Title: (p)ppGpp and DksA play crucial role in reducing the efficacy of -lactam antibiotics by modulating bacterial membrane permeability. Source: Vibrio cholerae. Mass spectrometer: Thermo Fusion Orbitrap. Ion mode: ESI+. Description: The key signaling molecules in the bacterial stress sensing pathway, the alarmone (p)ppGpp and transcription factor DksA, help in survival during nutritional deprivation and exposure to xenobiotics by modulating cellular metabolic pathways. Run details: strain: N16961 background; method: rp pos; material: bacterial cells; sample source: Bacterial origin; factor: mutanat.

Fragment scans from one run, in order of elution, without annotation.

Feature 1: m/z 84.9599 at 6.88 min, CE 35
TALL (> 50 %): 59.0257 / 67.0446 / 76.0527

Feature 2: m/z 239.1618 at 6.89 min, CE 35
TALL (> 50 %): 239.1623
MEDIUM (15–50 %): 58.9047 / 89.0597 / 121.9730 / 190.0607 / 197.1688 / 214.2676

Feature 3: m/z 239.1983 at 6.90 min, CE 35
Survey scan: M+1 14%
TALL (> 50 %): 239.1991
SHORT (≤ 15 %): 52.9678 / 95.0859 / 132.8828

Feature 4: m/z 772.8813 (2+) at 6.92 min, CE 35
TALL (> 50 %): 173.5477 / 772.8842
MEDIUM (15–50 %): 50.0301 / 52.9790 / 54.4165 / 64.0740 / 64.7060 / 68.9419 / 72.0812 / 73.7188 / 75.8769 / 85.6489 / 124.6712 / 136.4134 / 142.2002 / 174.5367 / 232.1306 / 238.9653 / 269.1599 / 276.5199 / 283.7199 / 300.0660 / 372.4140 / 401.1860 / 421.6974 / 632.9515 / 807.1086 / 1207.2902

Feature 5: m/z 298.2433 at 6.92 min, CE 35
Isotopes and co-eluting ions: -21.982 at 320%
TALL (> 50 %): 298.2446
SHORT (≤ 15 %): 64.9650 / 104.8594 / 120.1064

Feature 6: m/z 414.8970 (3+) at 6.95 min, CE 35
TALL (> 50 %): 70.0655 / 82.3769 / 86.0968 / 104.0532 / 107.9672 / 116.0711 / 217.1375 / 500.2836 / 556.8248 / 617.1960
MEDIUM (15–50 %): 52.2643 / 57.2729 / 57.4261 / 58.9867 / 63.1604 / 71.0004 / 75.3409 / 80.6227 / 83.3854 / 93.3570 / 98.6953 / 119.5004 / 129.1027 / 135.8065 / 168.4380 / 178.9814 / 186.7703 / 210.1195 / 411.5658 / 431.8255 / 457.5385 / 508.0983 / 535.0238 / 551.2548 / 652.1184 / 691.7064

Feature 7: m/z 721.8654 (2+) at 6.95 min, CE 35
TALL (> 50 %): 721.8703
MEDIUM (15–50 %): 72.0811 / 86.0967 / 173.5482 / 185.1655 / 345.2256
SHORT (≤ 15 %): 50.3045 / 56.3938 / 58.6799 / 61.8443 / 130.4046 / 149.7042 / 154.3917 / 175.1193 / 281.1922 / 281.2259 / 290.2377 / 308.5232 / 350.8384 / 383.6019 / 478.0606 / 514.9951 / 541.3022 / 712.1220

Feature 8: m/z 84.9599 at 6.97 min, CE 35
TALL (> 50 %): 55.8284 / 59.0171 / 61.2373 / 63.5185 / 66.4052 / 70.3344 / 73.7863 / 74.0945 / 75.7066 / 77.7967

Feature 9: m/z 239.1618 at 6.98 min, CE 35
TALL (> 50 %): 239.1626
MEDIUM (15–50 %): 95.0816 / 119.8672 / 125.0157 / 126.0190 / 160.0427 / 170.8541 / 172.1422 / 193.0650

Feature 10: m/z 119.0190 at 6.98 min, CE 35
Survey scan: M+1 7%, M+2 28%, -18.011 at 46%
TALL (> 50 %): 60.2383 / 83.0169 / 87.0807 / 94.7789 / 101.9398

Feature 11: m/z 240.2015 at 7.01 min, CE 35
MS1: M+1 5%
TALL (> 50 %): 127.0129
MEDIUM (15–50 %): 56.9468 / 161.0204 / 162.7940 / 181.0597 / 184.7848 / 209.0547 / 240.2019

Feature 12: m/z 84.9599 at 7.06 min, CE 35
TALL (> 50 %): 65.9230 / 77.0847 / 78.0429 / 79.9543

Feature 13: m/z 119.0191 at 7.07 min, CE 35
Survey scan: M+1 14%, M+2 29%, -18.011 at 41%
TALL (> 50 %): 56.3545 / 59.3534 / 61.3260 / 64.0925 / 67.9516 / 73.6621 / 90.2643 / 91.0542 / 109.6522

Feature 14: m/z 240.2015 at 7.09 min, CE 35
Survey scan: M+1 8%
TALL (> 50 %): 93.1014 / 94.8806 / 106.0173 / 117.8842 / 240.2021
MEDIUM (15–50 %): 99.0957 / 148.8975

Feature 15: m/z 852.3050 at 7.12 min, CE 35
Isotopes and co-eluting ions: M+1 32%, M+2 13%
TALL (> 50 %): 70.0654
MEDIUM (15–50 %): 59.0343 / 88.8909 / 93.9233 / 102.9192 / 104.0532 / 108.8827 / 112.9819 / 213.0876 / 456.1940 / 456.8541 / 644.5742

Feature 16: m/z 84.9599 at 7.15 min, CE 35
TALL (> 50 %): 51.0789 / 56.9650 / 68.8945

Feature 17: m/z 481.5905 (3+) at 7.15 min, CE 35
TALL (> 50 %): 86.0969 / 104.0534 / 116.0711 / 499.7819
MEDIUM (15–50 %): 56.0497 / 70.0655 / 84.0446 / 84.0811 / 102.0554 / 129.1027 / 155.0820 / 173.5358 / 203.1032 / 217.1376 / 231.0988 / 449.2565 / 500.2842 / 556.3257 / 556.8251 / 621.8439
SHORT (≤ 15 %): 172.1161 / 173.0926 / 183.0771 / 215.1391 / 226.1559 / 314.1180 / 384.7360 / 399.2076 / 414.8991 / 415.2331 / 415.5666 / 540.3150 / 557.3264 / 622.3469 / 653.4041 / 655.3781

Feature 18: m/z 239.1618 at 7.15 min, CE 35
TALL (> 50 %): 239.1629
MEDIUM (15–50 %): 129.1165 / 161.1172 / 189.8027

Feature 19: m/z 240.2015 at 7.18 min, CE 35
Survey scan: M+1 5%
TALL (> 50 %): 105.0333 / 111.1201 / 113.0625 / 120.8395 / 150.9714 / 240.2014

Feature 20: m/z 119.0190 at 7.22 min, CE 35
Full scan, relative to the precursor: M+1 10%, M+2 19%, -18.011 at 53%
TALL (> 50 %): 51.3920 / 51.9160 / 64.9832 / 72.4407 / 78.0443 / 92.4421

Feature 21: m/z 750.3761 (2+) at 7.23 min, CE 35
TALL (> 50 %): 750.3791
MEDIUM (15–50 %): 72.0812 / 345.2259 / 515.3325
SHORT (≤ 15 %): 73.7703 / 84.0447 / 87.0555 / 101.8621 / 102.0553 / 138.0915 / 157.0975 / 157.1086 / 169.0973 / 185.0563 / 211.1551 / 244.0930 / 264.7896 / 272.1253 / 327.2166 / 341.1464 / 369.1409 / 386.1694 / 418.4102 / 458.3105 / 470.1889 / 516.3360 / 614.4018 / 656.3205 / 656.8178 / 684.7851 / 705.8553 / 706.3577 / 728.4418 / 741.8715 / 855.9243 / 1101.4834

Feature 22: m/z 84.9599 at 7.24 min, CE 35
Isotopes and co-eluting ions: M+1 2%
TALL (> 50 %): 69.7993 / 73.5715

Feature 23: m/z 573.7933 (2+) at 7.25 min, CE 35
TALL (> 50 %): 72.0812 / 86.0967 / 120.0813 / 129.1025 / 166.0867
MEDIUM (15–50 %): 50.1192 / 51.1243 / 56.5605 / 58.3096 / 60.3965 / 70.0654 / 79.2179 / 102.0550 / 139.4415 / 152.7826 / 184.1811 / 217.8132 / 225.4244 / 243.1352 / 370.2443 / 371.8868 / 380.1218 / 382.7931 / 388.6293 / 441.7195 / 443.2141 / 455.7294 / 459.2935 / 477.2595 / 542.4484 / 573.7943 / 780.2681

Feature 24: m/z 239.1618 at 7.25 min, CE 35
TALL (> 50 %): 239.1630
MEDIUM (15–50 %): 70.0878 / 102.9045 / 133.0051 / 140.1740 / 161.7997 / 174.2008 / 219.9946 / 236.1733

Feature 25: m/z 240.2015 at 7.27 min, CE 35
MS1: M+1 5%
TALL (> 50 %): 60.0727 / 202.0625 / 223.2322 / 240.2027

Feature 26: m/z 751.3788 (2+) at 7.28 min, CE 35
TALL (> 50 %): 751.3822
MEDIUM (15–50 %): 72.0810 / 173.5360 / 515.3339 / 516.3362
SHORT (≤ 15 %): 50.6990 / 52.8786 / 58.1480 / 59.9537 / 61.6120 / 63.4464 / 63.9642 / 66.2019 / 71.3879 / 77.2014 / 78.1518 / 118.4722 / 127.1822 / 128.0606 / 397.3358 / 425.8095 / 441.7077 / 869.1031

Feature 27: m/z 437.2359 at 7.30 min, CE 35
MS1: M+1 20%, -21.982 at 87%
TALL (> 50 %): 437.2372
SHORT (≤ 15 %): 86.0969 / 152.0705 / 349.7262 / 400.0677 / 402.1489 / 406.4070 / 407.4163

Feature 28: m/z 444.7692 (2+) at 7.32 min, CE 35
TALL (> 50 %): 73.0472 / 359.0299
MEDIUM (15–50 %): 86.0969 / 91.0579 / 149.0455 / 167.0561 / 199.1813 / 341.0192 / 429.0906
SHORT (≤ 15 %): 70.0655 / 84.0813 / 87.1003 / 129.1029 / 200.1850 / 225.0438 / 227.1762 / 324.9879 / 342.2036 / 342.9985 / 426.2733 / 545.3317 / 546.3351 / 660.3577 / 661.3615

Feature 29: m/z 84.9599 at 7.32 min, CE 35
TALL (> 50 %): 61.8569 / 63.0937 / 66.8297 / 76.5720 / 77.0258 / 81.3361

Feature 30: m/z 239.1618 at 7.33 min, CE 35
TALL (> 50 %): 239.1628
MEDIUM (15–50 %): 52.4642 / 54.5683 / 61.6069 / 70.8411 / 130.8155 / 144.5026 / 173.5470
